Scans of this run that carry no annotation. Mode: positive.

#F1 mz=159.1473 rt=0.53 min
159.147  100; 142.122  20; 106.989  10; 86.096  7
125.000  6; 86.058  5; 116.976  5; 128.950  4
103.121  3; 141.956  3; 142.185  3; 114.967  2
143.033  2

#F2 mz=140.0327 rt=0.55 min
140.033  100; 122.022  47; 112.036  30; 116.964  6

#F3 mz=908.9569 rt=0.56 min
777.862  100; 386.984  86; 558.889  63; 531.893  31
541.881  31; 686.800  28; 778.871  28; 908.961  21
86.094  15; 259.056  14; 414.961  13; 260.048  13
486.064  13; 389.000  12; 340.666  11; 423.844  11
331.945  11; 524.063  11; 559.886  11; 826.523  11
272.171  11; 300.995  11; 422.812  11; 595.733  11
645.703  11; 238.036  10; 261.043  10; 779.877  10
517.456  10; 687.813  10; 285.930  9; 468.560  9
572.109  9; 496.865  9; 400.062  9; 430.974  9

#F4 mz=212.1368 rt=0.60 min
195.111  100; 212.138  54; 196.115  12; 167.116  8
125.069  7; 98.058  3

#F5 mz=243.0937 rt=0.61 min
225.086  100; 243.096  37; 126.010  25; 197.092  22
86.058  22; 84.044  11; 226.090  10; 227.056  6
198.092  5; 132.063  5; 141.067  4; 87.065  4
144.023  3; 198.031  3; 116.067  3; 225.052  3

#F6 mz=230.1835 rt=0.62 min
230.185  100; 100.076  16; 115.086  12; 172.098  11
208.050  11; 201.022  10; 194.090  9; 184.110  8
202.210  8; 166.045  7; 90.048  7; 189.018  7
219.030  6; 149.906  6; 118.088  5; 128.107  5
196.034  5; 224.022  5; 99.052  4; 140.982  4

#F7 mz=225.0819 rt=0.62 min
225.085  100; 197.089  50; 209.128  32; 86.061  31
84.041  20; 181.131  14; 164.063  13; 204.059  10
125.069  10; 126.073  9; 162.952  9; 201.136  9
184.101  8; 134.022  7; 154.069  7; 186.076  7
206.833  7; 185.095  6; 126.958  6; 156.076  6
198.095  6

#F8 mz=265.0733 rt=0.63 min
265.077  100; 218.140  12; 228.123  9; 241.963  6
199.064  5; 219.111  5; 147.092  5; 111.029  4
182.986  4; 255.066  4; 170.012  4; 187.079  3
200.977  3; 246.115  3

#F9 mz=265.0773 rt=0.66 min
265.077  100; 246.138  23; 200.125  12; 218.132  6
131.053  5; 201.021  5; 148.096  4; 182.082  4
247.162  4; 184.038  3; 218.106  3; 229.119  3
207.055  3

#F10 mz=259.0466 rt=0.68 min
259.047  100; 126.011  92; 197.091  18; 240.112  13
170.995  13; 213.026  11; 128.002  10; 156.011  10
141.064  10; 186.048  9; 237.051  9; 181.093  8
205.996  8; 202.027  8; 101.022  7; 207.056  7
212.000  7; 252.907  7; 190.105  7; 244.077  7
187.063  6; 152.979  5

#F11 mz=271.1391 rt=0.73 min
254.114  100; 211.106  46; 255.115  18; 271.143  14
252.997  9; 153.049  8; 123.091  6; 195.076  5
86.058  5; 212.111  5; 224.136  5; 183.108  4
206.105  4; 85.077  4; 94.041  4; 165.090  4
171.061  4; 211.071  4; 213.027  4; 100.069  4
141.061  3; 124.089  3; 173.023  3; 253.086  3

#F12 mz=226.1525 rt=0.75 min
226.155  100; 209.127  61; 125.070  11; 197.091  7
154.072  6; 198.091  5; 74.955  5; 181.135  4
160.051  4; 203.107  4; 213.051  4; 163.123  3
181.034  3; 210.130  3; 180.100  3; 197.068  3
129.098  3; 151.067  3; 163.068  3; 163.937  3
165.099  3; 84.072  3; 187.027  3; 209.928  2
141.067  2; 135.987  2; 150.061  2; 161.971  2
164.069  2

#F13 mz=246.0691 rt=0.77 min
126.010  100; 198.032  14; 227.059  11; 144.023  7
125.002  5; 127.014  4; 128.007  4; 88.038  2
145.027  2

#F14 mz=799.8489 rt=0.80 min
799.847  100; 413.976  24; 386.982  15; 423.756  13
542.868  11; 393.133  11; 300.953  11; 778.850  10
453.034  9; 541.866  9; 667.115  9; 672.720  9
331.943  9; 673.832  9; 403.988  8; 211.039  8
558.911  8; 595.972  8; 500.413  7; 559.900  7
572.956  7; 623.468  7; 269.940  7; 174.009  7
301.001  7; 399.985  7; 436.341  7; 534.659  7
442.848  6; 634.963  6; 226.071  6; 415.981  6
459.908  6; 573.903  6; 796.826  6; 578.721  6

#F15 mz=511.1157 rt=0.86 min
267.050  100; 268.056  24; 111.025  16; 386.295  11
232.949  9; 341.394  9; 169.038  8; 192.877  8
284.127  8; 464.112  8; 487.412  8; 508.192  8
269.045  7; 468.391  7; 125.071  7; 261.067  7
498.814  7; 347.880  7; 413.255  7; 323.229  6
341.069  6; 380.418  6; 467.203  6; 249.036  6
465.108  6; 479.194  6; 147.996  5; 349.069  5
127.084  5; 267.178  5; 377.104  5; 257.962  5
405.923  5; 243.064  4; 385.131  4; 316.086  4

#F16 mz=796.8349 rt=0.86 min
777.859  100; 541.888  61; 386.985  60; 558.891  57
686.802  57; 531.895  29; 423.792  27; 559.901  24
313.934  23; 397.816  23; 439.851  18; 759.850  16
294.948  15; 387.981  15; 380.418  14; 451.990  14
540.874  14; 778.871  14; 413.954  14; 556.215  13
558.840  13; 331.933  13; 595.397  13; 150.033  12
404.968  12; 530.286  12; 259.076  12; 522.866  12
765.795  12; 174.004  11; 285.936  11; 399.091  11
466.845  11; 496.853  11; 496.952  11; 189.041  10

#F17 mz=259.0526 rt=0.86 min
126.010  100; 259.050  33; 127.010  13; 229.952  12
145.110  11; 125.140  10; 227.865  10; 181.067  10
222.942  9; 202.026  9; 125.001  8; 204.083  7
128.066  7; 207.014  7; 156.021  6

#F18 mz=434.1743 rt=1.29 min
169.101  100; 357.395  47; 89.056  43; 417.162  43
425.080  43; 404.929  40; 98.083  33; 352.085  33
385.856  32; 163.005  31; 218.093  31; 156.047  28
298.182  28; 334.109  28; 339.999  28; 232.118  27
432.264  27; 228.164  26; 272.135  26; 149.009  25
307.140  25; 395.152  25; 168.115  24; 185.149  24
305.146  23; 395.048  23; 266.099  20; 432.214  20
416.185  19; 200.033  18; 248.083  18

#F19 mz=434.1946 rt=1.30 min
434.190  100; 416.166  10; 169.099  9; 329.727  8
203.082  7; 227.195  7; 417.170  7; 131.983  7
245.001  6; 252.084  6; 136.934  6; 268.037  5
166.980  5; 228.963  5; 254.177  5; 306.138  5
347.150  5; 168.108  5; 218.048  5; 235.053  5
337.811  5; 315.770  4; 201.066  4; 267.069  4
304.116  4; 376.145  4; 306.114  4; 405.352  4
252.189  4; 277.128  4

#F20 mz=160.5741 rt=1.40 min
100.074  100; 142.083  10; 101.075  7; 141.956  5
97.970  4; 113.963  2; 135.020  2

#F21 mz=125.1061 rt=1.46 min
84.958  100; 82.063  16; 125.106  14; 81.030  12
120.979  9; 102.970  7

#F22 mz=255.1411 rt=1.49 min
195.111  100; 238.117  74; 196.117  14; 91.055  13
89.058  10; 97.096  10; 125.071  9; 176.938  7
194.936  7; 213.917  7; 195.910  7; 232.005  7
120.903  6; 167.106  6; 239.149  6

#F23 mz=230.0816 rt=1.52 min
185.024  100; 125.003  32; 186.032  14; 230.081  13
85.099  5; 126.011  5; 132.054  5; 187.024  4
185.997  4; 219.010  4; 219.121  4; 81.033  4
224.041  4; 176.023  3; 155.106  3; 140.022  3

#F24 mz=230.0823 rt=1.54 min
185.025  100; 125.004  31; 186.030  11; 199.997  4
97.992  4; 94.029  4; 139.020  4; 195.065  4
193.071  4; 211.963  3; 112.029  3; 130.082  3
185.092  3; 102.984  3; 187.022  3; 205.967  2
126.005  2

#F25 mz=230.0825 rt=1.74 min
185.026  100; 125.003  24; 230.082  19; 186.029  8
139.019  7; 111.041  4; 187.033  3

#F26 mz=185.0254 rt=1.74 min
125.003  100; 185.025  84; 111.041  32; 143.959  11
179.952  10; 98.860  8; 173.035  8; 142.953  7
126.011  6; 160.970  6; 139.018  5; 81.030  4
157.033  4

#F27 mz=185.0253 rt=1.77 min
185.025  100; 125.004  81; 111.042  19; 139.021  14
124.072  11; 160.980  7; 132.044  7; 163.065  6
114.965  5; 81.029  5; 141.962  4; 167.016  4
180.050  4; 126.007  4; 161.942  4

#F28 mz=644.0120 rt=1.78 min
644.011  100; 553.095  11; 614.454  10; 366.974  8
519.137  8; 276.067  7; 487.999  7; 556.220  7
167.080  6; 597.761  6; 326.096  6; 416.498  6
497.996  6; 641.177  6; 258.066  5; 308.125  5
426.228  5; 501.599  4; 624.009  4

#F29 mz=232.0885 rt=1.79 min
186.030  100; 185.024  37; 187.021  37; 125.004  25
126.010  21; 140.024  14; 127.001  12; 129.099  11
111.044  7; 186.993  6; 188.039  5; 127.139  5
173.066  4; 221.016  4; 139.018  4; 202.147  4
124.983  3; 215.016  3; 196.129  3; 214.960  3
230.084  3

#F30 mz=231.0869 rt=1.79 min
185.025  100; 231.083  34; 125.004  31; 186.029  10
139.021  6; 187.023  5; 111.042  3

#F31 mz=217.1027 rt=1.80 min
217.103  100; 171.046  17; 125.004  6; 95.047  2
172.043  2; 127.002  1; 153.038  1; 100.073  1
115.033  1; 113.054  1; 173.947  1; 133.931  1
196.126  1; 132.899  1; 200.132  1; 193.060  1
94.043  1; 193.122  1

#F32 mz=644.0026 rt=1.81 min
577.703  100; 85.027  93; 478.790  93; 536.128  77
585.428  77; 336.854  72; 532.816  72; 563.005  72
506.181  70; 241.048  65; 500.164  63; 396.087  60
487.899  58; 497.147  58; 499.193  58; 535.598  56
287.878  53; 424.013  51; 420.146  49; 507.041  49
341.166  47; 421.132  44; 499.018  44; 510.063  42
548.040  40; 313.042  37; 559.018  37; 602.029  37

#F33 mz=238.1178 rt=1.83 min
195.112  100; 238.118  36; 167.120  13; 116.073  9
210.141  8; 218.940  8; 113.065  6; 196.113  6
148.069  5; 214.925  5; 113.097  5; 125.068  5
177.098  5; 195.969  5; 163.145  5; 137.962  5
165.047  5; 216.969  5; 152.108  5; 177.128  4
186.917  4; 135.044  4; 199.171  4; 194.118  4

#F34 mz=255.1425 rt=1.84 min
238.117  100; 195.112  58; 125.070  11; 239.118  9
167.118  7; 196.113  7; 208.064  5; 87.055  4
161.047  4; 163.032  4; 115.078  4; 194.125  3
211.103  3; 122.066  3; 238.005  3; 133.089  3
168.040  3; 205.063  3; 127.000  2; 192.819  2
236.050  2; 239.146  2

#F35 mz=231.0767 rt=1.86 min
185.025  100; 125.004  46; 139.021  13; 126.010  9
186.030  8; 98.976  7; 187.025  7; 111.042  6
173.072  5; 204.995  5; 140.021  3; 147.108  3
143.144  3; 102.983  3; 206.018  3; 229.154  3
195.200  3; 184.991  3; 84.078  3; 141.024  3
173.008  2; 199.053  2; 219.968  2; 185.988  2
212.091  2; 208.068  2

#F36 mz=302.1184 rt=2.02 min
257.128  100; 225.100  88; 302.119  77; 251.084  23
182.084  21; 198.107  18; 195.093  16; 156.075  14
226.101  13; 283.102  12; 258.133  12; 116.069  12
240.137  12; 224.087  12; 252.082  11; 183.071  11
227.108  10; 209.076  9; 126.011  9; 169.068  9
293.178  9; 180.055  8; 197.112  8; 265.112  8
270.094  8; 168.994  7; 179.083  7; 199.103  7
212.113  7; 286.138  7; 289.012  7; 130.046  6
148.970  6; 169.090  6; 270.148  6; 140.139  6

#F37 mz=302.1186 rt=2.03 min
257.128  100; 225.101  90; 302.123  55; 223.085  37
198.093  25; 226.103  24; 224.092  19; 183.087  17
141.069  15; 210.077  14; 251.081  13; 182.083  13
181.070  12; 283.103  12; 184.091  12; 258.137  12
209.083  10; 221.073  10; 152.011  9; 269.090  9
116.017  9; 208.085  8; 201.121  8; 148.114  8
300.187  8; 143.082  7; 180.084  7; 206.090  7
216.073  7; 229.019  7; 262.021  7; 153.067  7
181.040  7; 192.067  7; 196.077  7; 233.039  7

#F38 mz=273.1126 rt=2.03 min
102.053  100; 228.063  17; 229.067  13; 197.103  10
181.051  8; 189.077  8; 254.177  7; 226.081  7
110.068  6; 101.896  6; 153.998  6; 102.088  5
233.009  5; 103.908  5; 203.155  5; 115.047  5
164.868  5; 192.969  5; 220.097  4; 182.992  4
192.060  4; 204.018  4; 101.943  4

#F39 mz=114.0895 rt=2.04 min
114.089  100; 94.041  7; 77.905  7; 91.050  5
96.083  5; 90.945  5

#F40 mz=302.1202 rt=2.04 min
257.128  100; 225.097  77; 302.122  46; 116.069  46
269.093  46; 251.076  44; 210.083  37; 223.086  33
300.172  32; 182.086  31; 179.070  29; 132.064  28
258.131  27; 181.150  24; 190.064  23; 170.052  22
264.094  22; 300.201  22; 86.058  22; 207.093  22
243.076  21; 177.050  20; 222.117  19; 180.073  17
171.098  16; 224.095  16; 258.108  16; 275.050  16
283.182  16; 163.074  15; 181.090  15; 150.861  14
176.080  14; 279.984  14; 267.026  14; 276.081  14

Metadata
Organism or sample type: Homo sapiens
Acquired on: maXis impact HD
Study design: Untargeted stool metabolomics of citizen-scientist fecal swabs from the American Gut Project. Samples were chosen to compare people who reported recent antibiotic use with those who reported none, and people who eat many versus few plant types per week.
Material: stool (fecal swab)
Method: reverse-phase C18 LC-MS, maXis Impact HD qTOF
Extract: 90% ethanol-water
Data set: American Gut Phase 1 - Metabolomics
